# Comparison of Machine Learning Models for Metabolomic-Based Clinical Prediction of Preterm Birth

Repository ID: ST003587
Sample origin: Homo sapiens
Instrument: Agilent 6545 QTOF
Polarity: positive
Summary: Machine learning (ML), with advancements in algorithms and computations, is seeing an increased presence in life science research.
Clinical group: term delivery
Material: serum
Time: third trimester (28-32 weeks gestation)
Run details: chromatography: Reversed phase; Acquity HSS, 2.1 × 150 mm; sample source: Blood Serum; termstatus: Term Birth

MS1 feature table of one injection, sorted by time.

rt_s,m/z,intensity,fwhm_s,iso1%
196,153.052,5.5e2,3,-
196,140.143,2.8e3,3,-
196,140.107,1.5e3,4,-
196,220.146,9.4e2,4,-
196,404.214,8.8e2,3,-
196,175.034,6.2e2,4,-
196,165.112,5.4e2,3,-
196,276.143,2.3e3,3,14
196,164.068,4.8e2,8,-
196,222.145,4.3e2,4,-
196,491.655,3.9e2,3,-
197,185.114,1.4e3,4,-
197,244.128,1.1e3,3,-
197,189.075,7.6e2,4,-
197,221.091,5.1e2,4,-
197,283.165,6.5e2,11,-
198,309.180,6.1e2,7,-
198,313.149,4.9e2,4,-
198,250.105,1.2e3,4,-
199,209.078,1.6e3,5,-
199,191.092,1.4e3,3,-
199,194.079,7.5e2,4,-
199,253.154,4.2e2,2,-
199,187.076,6.2e2,3,-
199,152.107,4.7e2,3,-
199,91.006,4.1e2,4,-
199,222.112,6.3e2,10,-
200,197.127,4.8e2,3,-
200,243.083,2.5e3,5,-
200,199.058,1.6e3,8,-
200,238.105,4.6e2,8,-
201,268.116,2.1e3,11,18
201,582.298,1.2e3,2,30
201,133.047,4.1e2,3,-
201,225.073,1.4e3,7,-
201,542.293,1.3e3,3,30
201,277.115,7.2e2,4,-
201,167.002,4.7e2,2,-
201,243.119,4.6e2,10,-
201,324.141,4.3e2,3,-
201,145.086,2.1e3,3,-
201,167.997,2.0e3,3,-
201,323.156,1.6e3,3,-
201,182.079,1.2e3,4,-
201,109.064,1.2e3,4,-
201,363.131,1.1e3,2,-
201,57.069,8.4e2,4,-
201,242.069,8.3e2,3,-
201,124.007,8.0e2,4,-
201,264.038,7.6e2,3,-
201,124.041,7.2e2,5,-
201,105.015,7.1e2,3,-
201,98.975,6.7e2,4,-
201,269.030,5.8e2,3,-
201,196.094,5.7e2,17,-
201,184.066,4.9e2,2,-
201,289.124,4.7e2,3,-
201,124.990,4.3e2,2,-
201,129.038,4.0e2,2,-
202,167.067,1.1e3,4,-
202,173.065,1.0e3,3,-
202,432.208,9.8e2,4,-
202,103.528,8.2e2,4,-
202,228.123,7.8e2,2,-
202,351.151,6.3e2,4,-
202,293.089,5.5e2,3,-
202,464.234,4.8e2,3,-
202,114.970,4.5e2,4,-
202,267.131,4.5e2,3,-
202,245.099,4.4e2,4,-
202,91.505,4.3e2,14,-
202,164.061,4.3e2,2,-
202,219.017,4.0e2,2,-
202,334.173,6.7e2,2,-
202,506.245,5.4e2,4,-
202,395.177,5.1e2,9,-
202,242.107,4.6e2,4,-
202,367.148,1.3e3,6,-
202,275.084,1.2e3,3,-
202,367.182,1.1e3,4,-
202,111.080,5.5e2,14,-
202,139.073,4.4e2,2,-
203,215.089,2.8e3,3,-
203,163.034,1.2e3,3,-
203,171.099,9.8e2,3,-
203,425.188,7.8e2,2,-
203,202.107,6.9e2,3,-
203,170.081,6.1e2,2,-
203,445.240,4.7e2,4,-
203,184.096,1.1e3,3,-
203,211.143,9.4e2,4,-
203,228.130,7.8e2,3,-
203,265.115,5.6e2,7,-
203,521.333,4.2e2,3,-
203,260.149,1.5e3,5,-
203,202.047,7.3e2,4,-
203,255.120,4.5e2,10,-
203,120.531,4.3e2,3,-
203,298.096,4.2e2,2,-
204,225.122,1.8e3,3,-
204,321.141,1.1e3,3,-
204,120.081,1.1e3,4,-
204,299.159,5.3e2,3,-
204,102.091,4.6e2,3,-
204,316.162,4.1e2,2,-
204,194.118,4.0e2,3,-
204,178.083,1.9e3,7,-
204,287.109,5.8e2,11,-
204,267.169,5.6e2,3,-
205,293.146,2.5e3,6,17
205,187.088,1.8e3,3,-
205,239.148,1.2e3,3,-
205,323.100,4.1e2,2,-
205,139.052,7.7e2,3,-
205,135.101,2.4e3,3,-
205,223.144,1.8e3,3,-
205,151.036,6.7e2,9,-
205,180.063,5.4e2,8,-
205,87.028,5.2e2,3,-
205,73.065,4.9e2,2,-
205,279.169,4.0e2,3,-
206,219.054,9.7e2,4,-
206,104.518,9.1e2,3,-
206,89.060,4.8e2,2,-
206,126.091,3.9e2,2,-
206,173.018,2.7e3,3,-
206,166.084,2.5e3,4,-
206,111.044,2.5e3,3,-
206,569.290,1.1e3,3,-
206,208.028,7.2e2,3,-
206,285.149,4.4e2,2,-
206,167.002,2.3e3,3,-
206,205.044,8.6e2,4,-
206,144.102,7.7e2,5,-
206,107.541,4.3e2,3,-
206,346.172,3.9e2,4,-
207,117.102,1.7e3,3,-
207,241.154,5.0e2,4,-
207,239.139,9.3e2,2,-
207,257.099,2.6e3,5,-
207,441.331,1.8e3,4,24
207,478.251,1.3e3,3,-
207,693.366,6.0e2,2,-
207,267.132,5.3e2,7,-
208,275.109,2.3e3,3,-
208,542.293,1.4e3,3,-
208,122.025,4.5e2,4,-
208,335.090,4.4e2,4,-
208,91.054,4.3e2,5,-
208,390.199,2.2e3,3,21
208,130.065,1.8e3,4,-
208,249.060,1.6e3,4,-
208,409.186,1.4e3,2,19
208,379.182,1.2e3,3,20
208,270.094,1.0e3,3,-
208,142.064,9.5e2,3,-
208,302.146,9.0e2,2,-
208,160.076,9.0e2,3,-
208,323.157,5.5e2,3,-
208,142.539,5.1e2,4,-
208,243.044,4.8e2,3,-
208,276.116,4.3e2,2,-
208,447.132,3.9e2,2,-
208,143.072,1.6e3,3,-
208,117.057,1.0e3,3,-
208,289.048,8.2e2,4,-
208,203.053,6.9e2,5,-
208,115.054,5.9e2,3,-
208,617.313,5.5e2,3,-
208,309.180,5.2e2,9,-
209,209.078,2.8e3,4,11
209,229.104,2.6e3,4,11
209,431.225,1.0e3,2,-
209,256.115,5.9e2,4,-
209,306.038,5.7e2,4,-
209,301.125,1.9e3,4,-
209,394.232,1.2e3,10,-
209,217.067,6.9e2,3,-
209,372.188,2.6e3,14,19
209,237.109,1.4e3,3,-
209,515.282,7.2e2,2,-
210,200.090,1.0e3,4,-
210,289.125,9.5e2,4,-
210,235.105,7.5e2,4,-
210,161.065,4.8e2,2,-
210,464.235,4.6e2,9,-
210,297.092,4.5e2,6,-
210,269.098,7.4e2,14,-
211,172.052,8.3e2,3,-
211,240.122,8.2e2,4,-
211,299.111,4.8e2,6,-
211,321.149,4.2e2,7,-
211,185.114,2.0e3,3,-
212,193.083,2.0e3,4,-
212,96.080,5.7e2,4,-
212,177.050,5.6e2,5,-
212,167.031,4.0e2,3,-
212,236.127,2.3e3,3,-
212,281.112,2.1e3,3,17
212,284.160,8.2e2,3,-
212,295.115,4.3e2,3,-
212,189.123,1.3e3,3,-
212,173.107,7.1e2,3,-
212,102.091,7.0e2,3,-
213,231.170,1.5e3,4,-
213,115.075,7.8e2,4,-
213,397.304,7.6e2,3,-
213,253.154,5.8e2,5,-
213,445.240,1.5e3,3,24
213,283.165,4.5e2,4,-
213,144.174,2.0e3,4,-
213,271.114,1.8e3,5,-
213,506.245,1.7e3,3,23
213,242.138,5.5e2,4,-
213,189.013,5.1e2,4,-
214,167.067,9.4e2,6,-
214,320.165,4.1e2,6,-
214,261.064,1.9e3,3,-
214,404.214,1.3e3,6,22
214,85.012,6.7e2,3,-
214,95.049,5.8e2,4,-
214,136.074,5.0e2,7,-
214,286.124,4.8e2,3,-
214,325.125,4.1e2,3,-
214,575.303,3.9e2,2,-
214,299.079,2.8e3,2,15
214,131.036,2.3e3,4,-
214,210.044,1.8e3,4,-
214,432.209,1.7e3,5,-
214,96.520,1.5e3,4,-
214,337.172,7.1e2,4,-
214,138.091,7.0e2,3,-
214,193.045,6.6e2,4,-
214,479.122,6.5e2,2,-
214,321.061,6.5e2,2,-
214,56.964,6.3e2,4,-
214,379.132,5.6e2,2,-
215,226.015,1.7e3,3,-
215,97.991,1.0e3,4,-
215,285.118,8.1e2,2,-
215,582.299,5.9e2,3,-
215,260.011,4.7e2,2,-
215,120.081,4.0e2,3,-
215,319.162,1.8e3,8,-
215,56.049,1.3e3,3,-
215,238.106,9.0e2,11,-
215,148.112,8.9e2,3,-
215,215.023,8.0e2,4,-
215,448.240,7.8e2,4,-
215,237.004,5.7e2,4,-
215,106.027,5.3e2,4,-
215,154.055,4.0e2,3,-
215,103.590,2.7e3,3,-
215,542.293,1.9e3,2,-
215,187.096,9.5e2,4,-
215,126.593,9.3e2,3,-
215,195.149,7.9e2,3,-
215,165.138,7.9e2,4,-
215,273.156,7.2e2,3,-
215,180.063,5.4e2,4,-
215,433.212,4.3e2,4,-
216,184.169,1.4e3,4,-
216,418.228,1.3e3,5,22
216,545.292,1.1e3,5,39
216,543.282,8.0e2,5,-
216,223.144,4.7e2,4,-
216,245.099,1.2e3,7,-
216,200.128,1.1e3,3,-
216,168.100,8.5e2,5,-
216,410.227,8.4e2,6,-
216,199.058,8.8e2,4,-
216,617.313,5.9e2,6,-
216,128.106,5.3e2,4,-
217,158.118,2.6e3,3,-
217,154.084,1.9e3,4,-
217,132.102,1.6e3,3,-
217,243.119,9.0e2,4,-
217,239.088,2.8e3,3,-
217,221.078,2.4e3,8,-
217,182.079,1.4e3,5,-
217,225.073,1.4e3,4,-
217,275.136,8.4e2,7,-
217,112.112,4.3e2,3,-
217,219.110,1.8e3,3,-
217,174.092,9.2e2,4,-
217,259.150,9.2e2,3,-
218,217.103,1.2e3,2,-
218,228.133,5.4e2,3,-
218,189.123,1.7e3,3,-
218,227.125,1.2e3,3,-
218,167.013,6.8e2,8,-
218,175.084,3.9e2,2,-
219,244.154,6.5e2,4,-
219,437.224,4.9e2,2,-
219,190.084,4.5e2,2,-
219,215.089,1.6e3,4,-
220,117.549,9.5e2,4,-
220,97.036,1.9e3,3,-
220,249.157,1.6e3,3,-
220,198.044,9.8e2,4,-
220,198.083,8.6e2,3,-
220,227.175,6.8e2,2,-
220,171.099,1.4e3,3,-
220,413.215,7.3e2,4,-
221,234.110,1.5e3,3,-
221,219.083,6.7e2,3,-
221,185.104,6.8e2,4,-
221,268.153,5.4e2,3,-
221,101.949,1.5e3,93,-
221,253.104,9.7e2,5,-
222,255.170,2.2e3,3,-
222,303.140,1.3e3,4,-
222,283.166,1.0e3,2,-
222,172.097,5.3e2,3,-
222,197.128,5.0e2,3,-
222,158.096,4.9e2,3,-
222,184.097,1.8e3,3,-
222,344.157,1.2e3,3,-
222,272.185,6.0e2,4,-
222,263.080,4.2e2,2,-
223,300.202,5.2e2,3,-
223,265.190,4.5e2,2,-
223,161.064,6.5e2,3,-
223,287.160,5.0e2,3,-
223,181.061,4.7e2,4,-
223,110.536,1.7e3,4,-
223,127.040,5.9e2,3,-
223,238.105,5.8e2,4,-
223,297.093,5.2e2,3,-
223,259.114,4.8e2,3,-
223,109.516,3.9e2,3,-
224,142.054,2.1e3,3,-
224,130.030,1.6e3,3,-
224,102.032,1.5e3,3,-
224,136.046,1.2e3,3,-
224,90.976,5.5e2,22,-
224,99.080,5.4e2,3,-
224,200.164,2.6e3,3,14
224,81.018,2.6e3,4,-
224,180.578,2.2e3,3,-
224,160.064,1.6e3,3,18
224,230.106,9.0e2,3,-
224,206.088,7.0e2,3,-
224,112.075,5.6e2,4,-
224,335.157,5.5e2,4,-
224,142.555,4.9e2,1,-
224,131.551,4.7e2,4,-
224,151.059,4.5e2,1,-
224,249.070,1.7e3,3,-
224,187.096,9.4e2,4,-
224,242.033,8.8e2,4,-
224,192.072,7.5e2,3,-
224,271.052,5.8e2,4,-
225,169.086,1.6e3,3,-
225,151.075,9.7e2,3,-
225,205.106,8.3e2,6,-
225,114.055,7.9e2,4,-
225,193.094,7.9e2,4,-
225,142.544,7.6e2,3,-
225,243.054,7.6e2,5,-
225,272.118,4.9e2,5,-
225,105.069,4.9e2,6,-
225,90.022,4.6e2,4,-
225,122.545,4.5e2,3,-
225,113.025,4.2e2,2,-
225,515.282,4.0e2,2,-
225,653.360,4.6e2,4,-
225,394.232,4.4e2,8,-
225,365.176,5.5e2,6,-
226,226.112,8.4e2,12,-
226,249.156,5.1e2,5,-
226,273.129,4.2e2,2,-
226,159.112,2.0e3,3,-
226,252.133,1.5e3,3,-
226,352.221,4.4e2,2,-
226,207.063,8.3e2,6,-
226,91.505,4.7e2,50,-
226,269.098,4.0e2,9,-
227,319.135,1.8e3,4,-
227,245.099,1.2e3,4,-
227,330.178,1.1e3,3,-
227,239.138,5.3e2,8,-
227,140.107,1.4e3,3,-
227,155.107,6.2e2,3,-
227,190.050,4.4e2,3,-
227,190.084,2.0e3,4,-
227,185.079,1.1e3,4,-
227,283.165,8.3e2,4,-
228,237.109,1.6e3,3,-
228,133.538,1.1e3,7,-
228,223.142,4.2e2,3,-
228,388.182,5.4e2,5,-
229,545.292,1.3e3,7,36
229,168.100,6.3e2,4,-
229,195.063,4.8e2,12,-
229,432.209,4.1e2,2,-
229,171.112,2.5e3,3,-
229,430.229,2.4e3,10,25
229,221.078,2.2e3,4,-
229,193.083,1.6e3,5,-
